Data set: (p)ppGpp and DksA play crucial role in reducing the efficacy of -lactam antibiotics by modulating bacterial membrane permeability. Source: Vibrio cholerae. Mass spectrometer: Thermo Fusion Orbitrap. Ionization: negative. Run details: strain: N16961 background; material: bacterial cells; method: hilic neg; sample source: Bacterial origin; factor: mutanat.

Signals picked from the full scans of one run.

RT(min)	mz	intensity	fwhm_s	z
4.43	103.0399	5.1e3	11	-
4.46	147.0450	1.9e4	32	-
4.46	238.0044	1.5e4	27	-
4.46	173.0753	1.2e4	23	-
4.46	211.1089	1.0e4	9	-
4.46	762.3165	7.7e3	44	-
4.46	118.0409	5.7e3	75	-
4.46	144.8695	5.2e3	14	-
4.46	163.0763	4.7e3	14	-
4.49	173.0818	5.4e4	16	-
4.49	139.0229	3.4e4	174	-
4.49	178.9518	1.8e4	21	-
4.49	265.0963	1.2e4	11	-
4.49	292.1153	1.1e4	28	-
4.49	106.0225	1.1e4	25	-
4.49	162.9779	1.1e4	21	-
4.49	234.1582	8.6e3	121	-
4.49	290.8406	8.4e3	85	-
4.49	92.0252	7.6e3	43	-
4.49	261.8926	7.5e3	60	-
4.49	326.1099	7.3e3	30	-
4.49	240.7983	5.7e3	34	-
4.49	279.0392	5.5e3	23	-
4.49	583.5113	5.3e3	48	-
4.52	250.1450	1.9e4	188	-
4.52	228.0645	1.6e4	39	-
4.52	204.0199	1.4e4	25	-
4.52	214.0488	1.1e4	37	-
4.52	199.0378	1.1e4	11	-
4.52	177.0920	1.0e4	133	-
4.52	300.0858	7.1e3	34	-
4.52	221.8425	6.6e3	41	-
4.52	968.1404	6.2e3	25	-
4.52	670.4130	6.2e3	43	-
4.52	340.7287	6.0e3	64	-
4.52	536.5240	6.0e3	39	-
4.52	232.0827	5.9e3	21	-
4.52	689.4966	5.2e3	19	-
4.52	623.5500	5.1e3	23	-
4.52	271.2281	4.7e3	32	-
